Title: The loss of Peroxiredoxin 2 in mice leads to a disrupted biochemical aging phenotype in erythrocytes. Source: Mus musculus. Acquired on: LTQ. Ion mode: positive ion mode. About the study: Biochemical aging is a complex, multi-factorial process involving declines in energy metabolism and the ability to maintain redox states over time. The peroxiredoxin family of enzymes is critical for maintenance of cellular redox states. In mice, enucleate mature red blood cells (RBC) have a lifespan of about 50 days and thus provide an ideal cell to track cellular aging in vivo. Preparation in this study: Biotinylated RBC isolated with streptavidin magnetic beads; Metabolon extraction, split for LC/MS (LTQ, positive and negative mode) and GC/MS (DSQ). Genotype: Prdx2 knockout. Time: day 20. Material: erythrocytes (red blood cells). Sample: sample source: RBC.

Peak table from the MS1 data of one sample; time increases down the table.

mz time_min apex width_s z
276.1 5.26 4.2e4 5 -
310.2 5.26 3.8e4 2 -
164.2 5.26 3.6e4 14 -
701.3 5.26 3.4e4 6 -
825.4 5.26 3.3e4 5 -
732.3 5.26 3.2e4 3 -
255.2 5.26 3.0e4 20 -
277.2 5.26 2.6e4 7 -
731.4 5.26 2.5e4 5 -
737.6 5.26 2.5e4 3 -
838.8 5.26 2.3e4 9 -
342.4 5.26 2.3e4 4 -
530.2 5.26 2.2e4 3 -
682.2 5.26 2.2e4 6 -
780.5 5.26 2.1e4 6 -
531.4 5.26 2.0e4 3 -
709.5 5.26 1.9e4 3 -
572.3 5.26 1.7e4 6 -
266.2 5.26 1.6e4 6 -
739.8 5.26 1.4e4 2 -
433.1 5.27 4.9e4 6 -
272.1 5.27 4.5e4 17 -
808.0 5.27 3.3e4 3 -
444.5 5.27 2.7e4 4 -
552.3 5.27 1.7e4 5 -
226.4 5.27 1.7e4 3 -
373.2 5.28 4.6e4 2 -
286.1 5.28 4.6e4 5 -
481.3 5.28 4.5e4 3 -
408.7 5.28 3.8e4 3 -
749.3 5.28 3.6e4 5 -
646.4 5.28 3.6e4 5 -
874.4 5.28 3.2e4 5 -
282.2 5.28 2.2e4 5 -
695.3 5.28 2.1e4 4 -
554.2 5.28 2.1e4 8 -
735.5 5.28 1.9e4 3 -
405.2 5.28 1.9e4 4 -
575.9 5.28 1.8e4 3 -
758.4 5.28 1.6e4 7 -
736.9 5.28 1.6e4 4 -
493.0 5.28 1.5e4 2 -
471.3 5.28 1.5e4 3 -
592.8 5.28 1.2e4 4 -
669.7 5.28 1.0e4 3 -
327.2 5.28 3.8e4 3 -
312.4 5.28 3.8e4 4 -
748.4 5.28 3.4e4 3 -
467.2 5.28 2.4e4 8 -
725.5 5.28 1.7e4 7 -
532.3 5.28 1.6e4 3 -
505.4 5.28 1.6e4 5 -
219.4 5.28 1.3e4 2 -
651.7 5.28 1.3e4 3 -
410.2 5.29 6.0e4 4 -
412.2 5.29 5.4e4 3 -
227.1 5.29 5.0e4 9 -
446.3 5.29 4.9e4 13 -
837.9 5.29 3.4e4 4 -
404.2 5.29 2.6e4 5 -
840.1 5.29 2.4e4 10 -
881.4 5.29 2.4e4 9 -
577.9 5.29 1.9e4 4 -
744.5 5.29 1.7e4 6 -
890.7 5.29 1.5e4 2 -
777.2 5.29 1.5e4 2 -
816.6 5.29 1.3e4 7 -
819.5 5.29 1.3e4 3 -
700.1 5.30 5.4e4 8 -
712.8 5.30 5.2e4 4 -
288.1 5.30 5.0e4 9 -
826.5 5.30 4.3e4 5 -
371.6 5.30 4.0e4 2 -
519.4 5.30 3.9e4 8 -
271.2 5.30 3.8e4 11 -
334.2 5.30 3.7e4 2 -
714.4 5.30 3.2e4 4 -
155.1 5.30 3.1e4 3 -
710.9 5.30 3.1e4 6 -
872.7 5.30 3.0e4 2 -
887.9 5.30 2.9e4 4 -
886.7 5.30 2.7e4 7 -
716.6 5.30 2.6e4 4 -
820.7 5.30 2.0e4 2 -
706.5 5.30 1.9e4 3 -
526.2 5.30 1.9e4 7 -
460.2 5.30 1.8e4 7 -
176.2 5.30 1.8e4 6 -
685.1 5.30 1.7e4 4 -
689.6 5.30 1.4e4 3 -
148.3 5.30 1.4e4 4 -
487.4 5.30 1.2e4 4 -
278.3 5.30 6.1e4 11 -
285.3 5.30 4.2e4 7 -
437.7 5.30 4.2e4 2 -
827.1 5.30 3.6e4 4 -
728.8 5.30 3.1e4 4 -
864.4 5.30 2.9e4 3 -
852.0 5.30 2.9e4 5 -
723.7 5.30 2.8e4 4 -
